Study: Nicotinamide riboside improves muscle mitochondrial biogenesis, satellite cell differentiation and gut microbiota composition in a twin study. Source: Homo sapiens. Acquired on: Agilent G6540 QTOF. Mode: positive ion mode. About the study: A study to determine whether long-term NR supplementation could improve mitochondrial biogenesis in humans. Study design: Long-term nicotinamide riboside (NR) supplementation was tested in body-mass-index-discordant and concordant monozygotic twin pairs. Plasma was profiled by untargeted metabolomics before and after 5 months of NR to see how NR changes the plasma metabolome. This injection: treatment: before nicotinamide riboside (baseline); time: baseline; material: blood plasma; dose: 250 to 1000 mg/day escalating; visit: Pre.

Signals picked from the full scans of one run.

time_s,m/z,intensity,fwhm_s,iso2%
273,222.114,5.6e2,9,-
273,513.418,5.1e2,15,-
274,199.128,7.3e2,10,-
274,114.091,4.7e2,13,-
274,557.444,4.3e2,20,-
275,194.118,3.3e3,42,-
275,105.953,1.3e3,4,-
275,312.192,9.0e2,4,-
275,223.154,5.7e2,11,-
275,336.315,5.6e2,7,-
275,615.490,4.1e2,7,-
275,241.155,8.9e2,12,-
275,430.160,5.1e2,20,-
275,289.293,4.4e2,9,-
276,129.102,1.3e3,6,-
276,239.151,7.5e2,8,-
276,180.049,7.3e2,5,-
276,237.168,5.2e2,10,-
276,145.985,4.5e2,10,-
276,208.135,5.8e2,9,-
276,923.009,5.3e2,20,-
277,130.050,3.1e3,3,-
277,146.980,2.7e3,46,-
277,453.398,5.9e2,18,-
277,341.012,5.0e2,4,-
277,316.321,4.3e2,4,-
278,195.123,2.8e3,26,-
278,325.038,1.0e3,3,-
278,174.013,7.8e2,4,-
278,537.534,6.7e2,5,-
278,122.081,2.9e3,6,-
278,224.128,1.2e3,15,-
278,162.126,5.7e2,7,-
278,295.214,5.4e2,15,-
279,185.129,6.3e2,4,-
279,227.178,6.3e2,5,-
279,122.054,5.7e2,5,-
280,212.144,1.1e3,9,-
280,382.379,7.1e2,7,-
280,115.086,4.4e2,6,-
280,628.503,4.4e2,9,-
280,80.948,1.2e3,2,-
280,413.262,8.6e2,4,-
280,308.292,8.1e2,3,-
280,125.070,4.2e2,9,-
281,559.517,4.3e2,7,-
282,282.119,4.2e2,4,-
283,140.068,1.6e3,12,-
283,399.307,1.2e3,8,-
283,1383.740,8.9e2,6,-
283,1451.723,7.7e2,10,-
283,1519.205,5.9e2,8,-
283,976.811,4.8e2,11,-
283,132.003,2.1e3,6,-
283,443.334,1.2e3,7,-
283,567.890,1.1e3,7,-
283,804.840,8.0e2,10,-
283,364.930,4.2e2,7,-
284,872.830,9.7e2,7,-
284,487.360,7.5e2,9,-
284,429.319,6.2e2,13,-
284,736.853,5.3e2,7,-
284,1112.788,4.8e2,13,-
284,1077.283,4.2e2,3,-
284,65.607,4.0e2,7,-
284,1518.707,2.1e3,10,-
284,1111.287,6.5e2,8,-
284,473.343,4.5e2,5,-
285,363.929,1.1e3,7,-
285,1043.799,9.4e2,11,-
285,457.352,5.9e2,6,-
285,450.316,5.5e2,7,-
286,1349.231,5.8e2,7,-
286,1076.790,1.3e3,10,-
286,1008.802,1.2e3,10,-
286,1247.761,9.9e2,10,-
286,369.296,6.1e2,15,-
286,385.290,5.7e2,10,-
286,1451.225,4.8e2,8,-
286,941.316,4.3e2,9,-
286,772.855,4.0e2,6,-
287,1144.778,1.1e3,9,-
287,1484.712,9.1e2,9,-
287,355.279,8.4e2,9,-
287,1519.709,7.6e2,10,-
287,1043.299,6.4e2,9,-
287,1417.224,5.9e2,6,-
287,1485.209,5.7e2,8,-
287,1281.254,5.7e2,7,-
287,1179.273,5.6e2,7,-
287,413.322,5.5e2,7,-
287,89.286,4.1e2,7,-
287,341.263,4.0e2,10,-
287,1450.718,2.6e3,10,-
287,1586.693,1.9e3,8,-
287,1212.761,1.3e3,10,-
287,1280.751,1.1e3,8,-
287,1416.728,1.0e3,9,-
287,940.817,9.6e2,11,-
287,1553.202,6.1e2,6,-
287,201.109,4.7e2,7,-
287,840.835,4.3e2,10,-
287,1077.291,4.1e2,6,-
287,331.206,4.0e2,9,-
288,1314.745,3.3e3,10,-
288,1382.731,2.5e3,10,-
288,1348.737,1.2e3,8,-
288,583.321,1.1e3,2,-
288,355.282,8.6e2,12,-
288,1552.701,7.7e2,9,-
288,1587.198,6.1e2,5,-
288,1009.308,6.1e2,10,-
289,217.105,1.4e3,16,-
289,65.019,9.5e2,9,-
289,1213.264,7.6e2,9,-
289,212.142,6.4e2,4,-
289,457.347,5.4e2,11,-
289,406.327,5.6e2,17,-
289,499.901,5.0e2,7,-
290,215.124,7.3e2,5,-
290,429.313,5.1e2,4,-
290,1152.769,4.8e2,7,-
291,173.078,1.8e3,21,-
291,1168.742,7.2e2,7,-
291,1100.755,7.2e2,8,-
291,364.343,6.5e2,4,-
291,125.032,6.1e2,7,-
291,259.151,5.6e2,7,-
291,377.322,5.4e2,5,-
291,948.803,4.9e2,10,-
291,676.857,4.4e2,4,-
291,658.507,7.0e2,15,-
291,1032.764,6.9e2,5,-
291,161.128,5.7e2,3,-
291,1304.717,5.7e2,8,-
291,1016.797,5.3e2,8,-
291,663.449,4.8e2,6,-
291,1084.793,4.6e2,6,-
291,1275.741,4.4e2,3,-
292,896.795,1.0e3,11,-
292,948.815,5.6e2,7,-
292,527.431,5.3e2,5,-
292,273.169,4.9e2,4,-
292,830.801,4.9e2,8,-
292,1440.680,4.3e2,7,-
292,146.980,2.6e3,14,-
292,380.336,1.0e3,32,-
292,1236.729,5.5e2,10,-
292,228.196,4.7e2,9,-
293,150.059,8.4e2,2,-
293,1032.774,6.9e2,6,-
293,142.097,6.4e2,13,-
293,391.286,5.0e2,7,-
293,139.048,4.5e2,8,-
293,472.899,4.2e2,13,-
293,354.894,4.1e2,9,-
293,316.321,4.1e2,18,-
294,198.053,3.1e3,4,-
294,103.955,1.6e3,15,-
294,212.146,7.4e2,24,-
294,237.169,6.4e2,8,-
294,395.354,5.5e2,16,-
294,880.821,4.9e2,8,-
294,694.828,4.7e2,9,-
294,1372.702,4.6e2,8,-
294,537.535,4.4e2,20,-
294,830.810,4.3e2,4,-
294,144.102,2.3e3,6,-
294,608.875,1.2e3,11,-
294,760.820,1.0e3,12,-
294,624.845,1.0e3,12,-
294,540.890,1.0e3,9,-
294,828.806,1.0e3,10,-
294,439.379,6.5e2,6,-
294,558.858,4.8e2,11,-
294,378.323,4.6e2,7,-
295,239.150,6.1e2,7,-
295,527.437,5.6e2,5,-
295,218.150,4.8e2,3,-
295,762.813,4.4e2,8,-
295,584.470,6.1e2,15,-
295,174.123,5.9e2,12,-
295,336.311,5.7e2,15,-
295,898.788,5.1e2,10,-
295,242.222,5.0e2,15,-
295,157.133,4.4e2,6,-
295,156.043,4.4e2,7,-
295,201.109,4.4e2,3,-
295,541.448,4.0e2,13,-
296,964.780,7.1e2,10,-
296,422.882,4.6e2,8,-
296,317.192,4.2e2,14,-
297,420.886,1.2e3,9,-
297,438.378,2.6e3,150,-
297,692.834,1.1e3,12,-
297,488.871,1.1e3,11,-
297,352.896,9.8e2,10,-
297,490.872,6.1e2,6,-
298,203.139,3.4e3,4,-
298,526.430,1.9e3,117,-
